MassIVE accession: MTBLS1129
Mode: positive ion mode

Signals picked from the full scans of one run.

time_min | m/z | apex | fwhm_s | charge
3.11 | 590.818 | 1.1e4 | 2 | 2
3.11 | 539.300 | 1.1e4 | 2 | 3
3.11 | 726.339 | 3.0e4 | 2 | 2
3.11 | 243.206 | 1.5e4 | 2 | 1
3.11 | 497.211 | 1.0e4 | 2 | 3
3.11 | 651.662 | 7.8e3 | 2 | 3
3.11 | 548.052 | 5.3e3 | 1 | -
3.12 | 489.733 | 1.1e4 | 2 | 2
3.12 | 506.270 | 8.1e3 | 2 | 2
3.12 | 506.519 | 7.8e3 | 2 | -
3.12 | 451.221 | 6.0e3 | 3 | -
3.13 | 326.826 | 1.3e4 | 2 | 3
3.13 | 345.125 | 7.0e3 | 2 | -
3.14 | 273.166 | 1.6e4 | 3 | 1
3.14 | 696.431 | 1.1e4 | 3 | -
3.14 | 701.391 | 5.9e3 | 2 | -
3.15 | 713.682 | 1.6e4 | 3 | 3
3.15 | 229.140 | 1.4e4 | 6 | -
3.16 | 239.088 | 3.1e4 | 3 | -
3.16 | 217.107 | 8.6e3 | 3 | -
3.16 | 904.883 | 6.2e3 | 2 | 2
3.16 | 260.185 | 1.3e4 | 2 | -
3.16 | 358.711 | 6.7e3 | 2 | -
3.17 | 204.105 | 1.0e4 | 2 | -
3.18 | 241.105 | 1.8e4 | 2 | -
3.19 | 255.942 | 1.3e4 | 7 | -
3.19 | 740.459 | 8.6e3 | 2 | 1
3.21 | 286.227 | 2.1e4 | 2 | 2
3.21 | 430.243 | 2.7e4 | 2 | 1
3.23 | 272.933 | 8.4e3 | 12 | -
3.23 | 392.749 | 6.2e3 | 2 | -
3.23 | 791.423 | 5.7e3 | 3 | 2
3.23 | 689.902 | 5.2e3 | 3 | -
3.24 | 423.170 | 9.1e3 | 2 | 1
3.24 | 431.706 | 6.6e3 | 2 | 2
3.24 | 791.681 | 5.8e3 | 2 | -
3.24 | 576.320 | 5.7e3 | 2 | -
3.25 | 645.594 | 7.9e3 | 2 | -
3.25 | 645.345 | 5.9e3 | 2 | 2
3.25 | 339.046 | 1.1e4 | 2 | 1
3.25 | 232.169 | 6.4e3 | 2 | -
3.26 | 622.348 | 3.0e4 | 2 | 2
3.26 | 633.336 | 1.3e4 | 3 | 2
3.26 | 641.322 | 1.1e4 | 2 | -
3.26 | 450.040 | 8.2e3 | 2 | -
3.26 | 215.048 | 6.8e3 | 1 | -
3.26 | 259.203 | 2.1e4 | 3 | -
3.26 | 427.883 | 1.2e4 | 2 | 3
3.26 | 633.341 | 1.1e4 | 3 | 2
3.27 | 259.199 | 2.1e4 | 3 | -
3.27 | 203.063 | 1.1e4 | 4 | 1
3.27 | 423.274 | 6.1e3 | 2 | 2
3.27 | 828.517 | 5.4e3 | 2 | 1
3.28 | 553.778 | 1.0e4 | 2 | -
3.28 | 149.044 | 1.4e4 | 2 | -
3.28 | 553.537 | 7.7e3 | 3 | 1
3.28 | 151.035 | 7.1e3 | 95 | -
3.29 | 553.530 | 6.9e3 | 3 | 2
3.30 | 758.426 | 6.8e3 | 3 | 1
3.30 | 299.110 | 2.4e4 | 2 | -
3.30 | 736.441 | 6.5e3 | 3 | 1
3.31 | 406.653 | 1.4e4 | 2 | 2
3.31 | 445.289 | 8.3e3 | 2 | 2
3.32 | 744.774 | 7.9e3 | 4 | -
3.32 | 285.131 | 1.3e4 | 2 | -
3.32 | 905.916 | 7.8e3 | 5 | -
3.32 | 819.153 | 6.5e3 | 4 | -
3.33 | 185.114 | 3.0e4 | 2 | 1
3.33 | 846.269 | 2.2e4 | 3 | -
3.33 | 769.518 | 1.9e4 | 4 | -
3.33 | 830.514 | 1.1e4 | 3 | -
3.33 | 779.613 | 9.2e3 | 4 | -
3.33 | 714.730 | 8.7e3 | 3 | -
3.33 | 906.101 | 6.9e3 | 4 | -
3.33 | 247.086 | 6.6e3 | 2 | -
3.33 | 591.645 | 6.6e3 | 2 | 3
3.33 | 857.573 | 6.1e3 | 5 | -
3.33 | 996.511 | 5.7e3 | 4 | -
3.33 | 767.010 | 5.3e3 | 5 | -
3.33 | 769.154 | 4.6e4 | 4 | -
3.33 | 769.337 | 4.0e4 | 4 | -
3.33 | 845.967 | 3.4e4 | 3 | -
3.33 | 939.959 | 1.9e4 | 5 | -
3.33 | 939.847 | 1.9e4 | 4 | -
3.33 | 939.740 | 1.6e4 | 4 | -
3.33 | 766.702 | 1.3e4 | 4 | -
3.33 | 769.705 | 8.1e3 | 4 | -
3.33 | 779.795 | 6.6e3 | 4 | -
3.33 | 714.645 | 6.5e3 | 3 | -
3.33 | 940.406 | 5.5e3 | 3 | -
3.34 | 705.142 | 4.1e4 | 4 | -
3.34 | 705.310 | 3.7e4 | 4 | -
3.34 | 846.069 | 3.3e4 | 4 | -
3.34 | 650.975 | 2.2e4 | 2 | -
3.34 | 651.133 | 1.7e4 | 2 | -
3.34 | 766.855 | 9.5e3 | 2 | -
3.34 | 830.760 | 8.4e3 | 4 | -
3.34 | 858.608 | 5.4e3 | 2 | -
3.35 | 467.301 | 1.1e4 | 2 | 2
3.35 | 576.372 | 6.9e3 | 4 | 1
3.35 | 858.415 | 5.3e3 | 2 | -
3.35 | 715.510 | 5.3e3 | 2 | 3
3.35 | 750.462 | 2.6e4 | 3 | 1
3.35 | 240.150 | 1.9e4 | 2 | -
3.35 | 772.439 | 8.5e3 | 2 | 1
3.35 | 592.369 | 6.8e3 | 2 | 1
3.36 | 536.280 | 2.9e4 | 2 | 2
3.36 | 940.073 | 1.8e4 | 5 | -
3.36 | 255.942 | 1.3e4 | 3 | -
3.36 | 940.183 | 1.2e4 | 4 | -
3.36 | 651.210 | 1.1e4 | 3 | -
3.36 | 940.297 | 9.9e3 | 6 | -
3.36 | 276.041 | 1.5e4 | 2 | -
3.37 | 942.395 | 1.2e4 | 2 | 2
3.37 | 254.060 | 7.6e3 | 2 | -
3.37 | 139.986 | 6.7e3 | 22 | -
3.37 | 594.549 | 8.6e3 | 2 | -
3.37 | 594.299 | 6.0e3 | 2 | 2
3.37 | 641.245 | 5.9e3 | 2 | 3
3.38 | 272.936 | 8.3e3 | 3 | -
3.38 | 489.313 | 1.1e4 | 2 | 2
3.38 | 651.132 | 6.2e3 | 2 | -
3.38 | 491.790 | 5.6e3 | 2 | 2
3.39 | 998.813 | 6.2e3 | 4 | -
3.39 | 998.690 | 5.8e3 | 3 | -
3.39 | 231.904 | 5.5e3 | 3 | -
3.39 | 830.666 | 8.8e3 | 3 | -
3.39 | 922.623 | 8.6e3 | 3 | -
3.39 | 656.156 | 6.6e3 | 2 | -
3.39 | 655.955 | 6.4e3 | 2 | -
3.39 | 726.913 | 5.8e3 | 3 | 2
3.39 | 819.944 | 5.7e3 | 2 | -
3.39 | 922.842 | 5.4e3 | 4 | -
3.40 | 754.963 | 1.1e4 | 4 | -
3.40 | 922.508 | 9.7e3 | 3 | -
3.40 | 991.629 | 7.9e3 | 5 | -
3.40 | 922.725 | 7.1e3 | 4 | -
3.41 | 425.397 | 5.5e4 | 2 | -
3.41 | 411.192 | 1.4e4 | 2 | 1
3.41 | 830.358 | 1.3e4 | 3 | -
3.41 | 425.557 | 1.1e4 | 1 | -
3.41 | 871.347 | 9.4e3 | 1 | -
3.41 | 873.343 | 7.6e3 | 2 | -
3.41 | 427.395 | 7.1e3 | 1 | -
3.41 | 463.143 | 5.9e3 | 2 | -
3.41 | 692.305 | 5.3e3 | 3 | -
3.41 | 991.377 | 1.7e4 | 4 | -
3.41 | 933.122 | 1.5e4 | 5 | -
3.42 | 511.328 | 1.3e4 | 2 | 2
3.42 | 991.506 | 1.1e4 | 4 | -
3.42 | 881.282 | 8.8e3 | 4 | -
3.42 | 513.805 | 6.5e3 | 2 | 2
3.42 | 387.136 | 7.7e3 | 3 | -
3.43 | 203.063 | 1.3e4 | 3 | 1
3.43 | 388.193 | 6.9e3 | 2 | 2
3.43 | 758.427 | 5.6e3 | 2 | -
3.43 | 805.388 | 7.3e3 | 2 | -
3.43 | 805.189 | 6.6e3 | 2 | -
3.43 | 805.590 | 6.4e3 | 2 | -
3.43 | 842.598 | 5.3e3 | 3 | -
3.44 | 272.933 | 7.9e3 | 2 | -
3.44 | 842.392 | 5.4e3 | 1 | -
3.45 | 411.173 | 2.4e4 | 2 | 1
3.45 | 533.340 | 1.4e4 | 2 | 2
3.45 | 535.818 | 8.1e3 | 2 | 2
3.45 | 433.152 | 6.5e3 | 2 | -
3.45 | 637.863 | 5.4e3 | 2 | -
3.46 | 241.114 | 7.9e3 | 2 | -
3.47 | 555.354 | 1.6e4 | 2 | 2
3.47 | 329.185 | 1.1e4 | 2 | 1
3.47 | 750.460 | 9.4e3 | 2 | -
3.48 | 557.829 | 8.0e3 | 3 | -
3.48 | 775.648 | 6.8e3 | 2 | -
3.48 | 775.430 | 1.1e4 | 3 | -
3.48 | 835.001 | 9.3e3 | 2 | -
3.48 | 304.247 | 9.0e3 | 2 | -
3.48 | 775.570 | 6.8e3 | 4 | -
3.50 | 577.367 | 1.6e4 | 2 | 2
3.50 | 331.209 | 9.2e3 | 4 | -
3.50 | 579.846 | 7.7e3 | 2 | 2
3.50 | 156.041 | 8.6e3 | 128 | -
3.52 | 298.044 | 4.6e4 | 2 | -
3.52 | 188.918 | 1.2e4 | 2 | -
3.52 | 273.955 | 7.1e3 | 26 | -
3.52 | 280.096 | 7.0e3 | 3 | -
3.53 | 599.378 | 1.7e4 | 2 | 2
3.53 | 81.520 | 1.5e4 | 92 | -
3.54 | 231.907 | 5.9e3 | 19 | -
3.54 | 171.149 | 6.6e4 | 2 | -
3.54 | 193.130 | 6.3e3 | 3 | -
3.55 | 712.048 | 2.3e4 | 2 | 3
3.55 | 621.393 | 1.5e4 | 2 | 2
3.55 | 82.014 | 6.0e3 | 125 | -
3.56 | 678.574 | 1.6e4 | 2 | -
3.56 | 678.774 | 1.5e4 | 2 | -
3.56 | 678.975 | 1.2e4 | 2 | -
3.56 | 848.213 | 1.2e4 | 2 | -
3.56 | 847.963 | 1.2e4 | 2 | 2
3.56 | 678.375 | 8.7e3 | 2 | -
3.56 | 679.177 | 5.3e3 | 2 | -
3.56 | 648.766 | 7.9e3 | 2 | 2
3.57 | 779.399 | 7.0e3 | 2 | 3
3.57 | 359.142 | 3.0e4 | 2 | 1
3.58 | 643.405 | 1.5e4 | 2 | 2
3.58 | 645.879 | 5.5e3 | 2 | 2
3.59 | 703.573 | 6.7e3 | 20 | -
3.60 | 665.419 | 1.2e4 | 2 | 2
3.60 | 272.936 | 8.1e3 | 4 | -
3.60 | 667.898 | 5.3e3 | 2 | 2
3.60 | 695.885 | 5.0e4 | 2 | 2
3.60 | 373.158 | 3.9e4 | 2 | 1
3.60 | 476.908 | 2.7e4 | 2 | 3
3.60 | 706.872 | 2.2e4 | 2 | 2
3.60 | 714.855 | 2.0e4 | 2 | 2
3.60 | 613.343 | 1.5e4 | 2 | 2
3.60 | 291.205 | 1.4e4 | 2 | 1
3.60 | 725.845 | 6.2e3 | 2 | 2
3.60 | 489.555 | 5.5e3 | 2 | 3
3.60 | 733.823 | 5.3e3 | 3 | -
3.61 | 236.168 | 6.5e3 | 4 | -
3.62 | 430.329 | 1.6e4 | 2 | -
3.62 | 720.452 | 1.5e4 | 4 | 1
3.62 | 149.058 | 1.4e4 | 3 | -
3.62 | 687.430 | 1.1e4 | 2 | 2
3.62 | 464.302 | 7.4e3 | 2 | 3
3.62 | 576.375 | 6.6e3 | 4 | 1
3.62 | 742.431 | 6.6e3 | 4 | 1
3.62 | 465.952 | 5.9e3 | 2 | 3
3.63 | 118.065 | 1.1e4 | 74 | -
3.63 | 646.576 | 4.2e4 | 2 | 2
3.63 | 646.326 | 2.7e4 | 2 | 2
3.63 | 861.431 | 1.0e4 | 3 | 3
3.63 | 656.062 | 5.9e3 | 3 | 2
3.63 | 525.053 | 5.2e3 | 2 | -
3.64 | 478.975 | 9.7e3 | 2 | 3
3.64 | 861.422 | 8.8e3 | 3 | 3
3.64 | 480.626 | 6.9e3 | 2 | 3
3.64 | 709.447 | 1.2e4 | 2 | 2
3.64 | 736.399 | 7.8e3 | 2 | -
3.64 | 736.148 | 5.6e3 | 2 | 2
3.64 | 711.923 | 5.4e3 | 1 | 2
3.65 | 788.932 | 7.5e3 | 2 | 2
3.65 | 789.179 | 7.3e3 | 2 | -
3.65 | 198.185 | 3.7e4 | 195 | -
3.65 | 331.205 | 7.9e3 | 2 | -
3.66 | 493.650 | 1.2e4 | 2 | 3
3.66 | 731.458 | 1.0e4 | 2 | 1
3.66 | 487.979 | 5.6e3 | 2 | 3
3.66 | 495.300 | 8.0e3 | 2 | 3
3.67 | 61.008 | 5.7e3 | 94 | -
3.67 | 737.397 | 1.5e4 | 3 | -
3.67 | 231.907 | 6.4e3 | 2 | -
3.68 | 884.681 | 1.6e4 | 3 | -
3.68 | 508.326 | 1.3e4 | 2 | 3
3.68 | 884.487 | 1.3e4 | 3 | -
3.68 | 509.978 | 1.1e4 | 2 | 3
3.68 | 753.470 | 9.6e3 | 2 | 2
3.68 | 737.075 | 5.8e3 | 1 | -
3.68 | 711.395 | 5.8e3 | 2 | 2
3.68 | 184.002 | 1.4e4 | 126 | -
3.68 | 737.235 | 1.3e4 | 3 | 3
3.68 | 884.476 | 1.2e4 | 3 | -
3.68 | 558.362 | 9.7e3 | 2 | 1
3.68 | 885.082 | 9.5e3 | 3 | -
3.68 | 737.732 | 9.4e3 | 2 | -
3.68 | 580.346 | 6.5e3 | 2 | -
3.68 | 885.284 | 5.4e3 | 2 | -
3.68 | 884.273 | 5.4e3 | 2 | -
3.69 | 197.173 | 1.2e4 | 207 | -
3.69 | 523.000 | 1.5e4 | 2 | 3
3.69 | 524.653 | 1.0e4 | 2 | 3
3.69 | 775.482 | 8.9e3 | 2 | 2
3.69 | 517.328 | 5.7e3 | 2 | 3
3.70 | 208.943 | 5.3e3 | 102 | -
3.71 | 272.933 | 8.8e3 | 20 | -
3.72 | 537.677 | 1.7e4 | 2 | 3
3.72 | 539.329 | 1.1e4 | 2 | 3
3.72 | 797.494 | 8.0e3 | 2 | 2
3.73 | 595.351 | 9.6e3 | 2 | -
3.73 | 591.317 | 7.1e3 | 2 | 1
3.73 | 552.353 | 1.9e4 | 2 | 3
3.73 | 819.511 | 7.4e3 | 2 | 2
3.74 | 272.200 | 1.8e4 | 2 | -
3.74 | 554.007 | 1.2e4 | 2 | 3
3.74 | 337.226 | 1.1e4 | 2 | -
3.75 | 567.030 | 1.8e4 | 2 | 3
3.75 | 255.945 | 1.4e4 | 24 | -
3.75 | 568.678 | 1.3e4 | 2 | 3
3.75 | 841.523 | 6.4e3 | 2 | 1
3.76 | 326.085 | 1.1e4 | 2 | -
3.76 | 581.702 | 1.8e4 | 2 | 3
3.76 | 583.355 | 1.3e4 | 2 | 3
3.76 | 863.534 | 5.8e3 | 2 | 1
3.77 | 768.237 | 8.8e3 | 3 | 3
3.77 | 158.961 | 8.2e3 | 126 | -
3.77 | 921.485 | 5.5e3 | 3 | -
3.77 | 773.166 | 5.3e3 | 2 | -
3.78 | 914.093 | 3.8e4 | 3 | 1
3.78 | 914.295 | 3.2e4 | 2 | -
3.78 | 913.894 | 2.9e4 | 2 | 1
3.78 | 761.748 | 2.9e4 | 2 | 3
3.78 | 914.494 | 2.3e4 | 2 | -
3.78 | 596.377 | 1.9e4 | 2 | 3
3.78 | 761.584 | 1.8e4 | 3 | 3
3.78 | 914.696 | 1.3e4 | 2 | -
3.78 | 598.028 | 1.2e4 | 2 | 3
3.78 | 913.691 | 9.5e3 | 2 | -
3.78 | 768.071 | 7.5e3 | 2 | 3
3.78 | 921.881 | 6.9e3 | 2 | -
3.78 | 921.683 | 6.6e3 | 3 | -
3.78 | 342.264 | 2.0e4 | 2 | 1
3.78 | 921.891 | 5.7e3 | 3 | -
3.79 | 385.147 | 1.8e4 | 2 | 1
3.79 | 611.055 | 1.7e4 | 2 | 3
3.79 | 612.705 | 1.1e4 | 2 | 3
3.79 | 239.966 | 8.7e3 | 125 | -
3.80 | 124.086 | 6.1e3 | 54 | -
3.80 | 930.073 | 5.8e3 | 2 | -
3.81 | 625.732 | 1.6e4 | 2 | 3
3.81 | 627.380 | 9.0e3 | 2 | 3
3.82 | 142.976 | 3.3e4 | 103 | -
3.82 | 130.967 | 2.2e4 | 130 | -
3.82 | 204.173 | 5.7e3 | 2 | -
3.82 | 742.432 | 2.1e4 | 3 | 1
3.82 | 642.058 | 8.7e3 | 2 | 3
3.82 | 951.586 | 5.3e3 | 2 | -
3.83 | 720.454 | 2.3e4 | 3 | 1
3.83 | 640.405 | 1.4e4 | 2 | 3
3.83 | 844.251 | 8.5e3 | 2 | -
3.83 | 844.451 | 7.4e3 | 3 | -
3.83 | 844.048 | 6.2e3 | 2 | -
3.83 | 676.799 | 6.4e3 | 2 | 2
3.84 | 655.083 | 1.3e4 | 2 | 3
3.84 | 656.731 | 8.2e3 | 2 | 3
3.84 | 497.308 | 6.5e3 | 2 | -
3.84 | 495.818 | 6.0e3 | 2 | 2
3.84 | 758.568 | 1.4e4 | 25 | 1
3.84 | 497.055 | 7.1e3 | 2 | 2
3.85 | 669.757 | 1.3e4 | 2 | 3
3.85 | 507.076 | 8.7e3 | 2 | -
3.85 | 671.407 | 8.3e3 | 2 | 3
3.85 | 506.826 | 7.6e3 | 2 | 2
3.85 | 508.317 | 7.4e3 | 2 | -
3.86 | 716.456 | 5.8e4 | 2 | 1
3.86 | 558.362 | 5.5e4 | 2 | 1
3.86 | 522.342 | 2.1e4 | 3 | 1
3.86 | 734.958 | 1.8e4 | 2 | -
3.86 | 772.424 | 1.3e4 | 2 | 1
3.86 | 698.446 | 1.0e4 | 3 | -
3.86 | 684.433 | 1.0e4 | 2 | 3
3.86 | 519.069 | 9.4e3 | 2 | 2
3.86 | 519.319 | 8.9e3 | 2 | -
3.86 | 518.081 | 8.4e3 | 2 | -
3.86 | 576.620 | 8.4e3 | 2 | -
3.86 | 517.829 | 8.0e3 | 2 | 2
3.86 | 686.082 | 7.0e3 | 2 | 3
3.86 | 756.731 | 6.0e3 | 2 | -
3.86 | 398.761 | 5.5e3 | 23 | -
3.87 | 559.363 | 1.2e4 | 3 | -
3.87 | 684.761 | 9.2e3 | 2 | 3
3.87 | 866.867 | 5.5e3 | 3 | -
3.87 | 699.106 | 1.1e4 | 2 | 3
3.87 | 748.447 | 1.1e4 | 7 | 1
3.87 | 529.091 | 1.0e4 | 2 | -
3.87 | 530.076 | 1.0e4 | 2 | -
3.87 | 530.327 | 1.0e4 | 2 | -
3.87 | 528.842 | 9.6e3 | 2 | 2
3.87 | 700.762 | 6.5e3 | 2 | 3
3.88 | 540.351 | 1.5e4 | 3 | -
3.88 | 715.434 | 5.6e3 | 2 | 3
3.89 | 540.098 | 1.2e4 | 2 | -
3.89 | 541.339 | 1.2e4 | 2 | -
3.89 | 539.845 | 1.1e4 | 2 | -
3.89 | 541.082 | 1.0e4 | 2 | 2
3.89 | 713.780 | 1.0e4 | 2 | 3
3.89 | 542.330 | 5.9e3 | 2 | -
3.90 | 552.343 | 1.4e4 | 1 | -
3.90 | 552.091 | 1.4e4 | 2 | -
3.90 | 551.103 | 1.4e4 | 2 | -
3.90 | 550.854 | 1.3e4 | 2 | 2
3.90 | 728.457 | 8.4e3 | 2 | -
3.90 | 553.334 | 6.7e3 | 2 | -
3.90 | 730.445 | 6.3e3 | 1 | -
3.90 | 553.584 | 6.1e3 | 2 | -
3.90 | 787.603 | 7.6e3 | 7 | -
3.91 | 562.110 | 1.8e4 | 2 | -
3.91 | 563.352 | 1.8e4 | 2 | -
3.91 | 563.099 | 1.5e4 | 2 | 2
3.91 | 561.858 | 1.4e4 | 2 | 2
3.91 | 743.131 | 8.8e3 | 2 | 3
3.91 | 745.118 | 6.4e3 | 2 | -
3.91 | 564.590 | 6.4e3 | 2 | -
3.91 | 401.152 | 2.6e4 | 2 | 1
3.91 | 399.769 | 8.9e3 | 23 | -
3.92 | 574.352 | 1.8e4 | 2 | -
3.92 | 573.117 | 1.7e4 | 2 | 2
3.92 | 572.865 | 1.6e4 | 2 | 2
3.92 | 574.100 | 1.4e4 | 2 | 2
3.92 | 575.597 | 8.1e3 | 2 | -
3.92 | 757.811 | 7.3e3 | 1 | 3
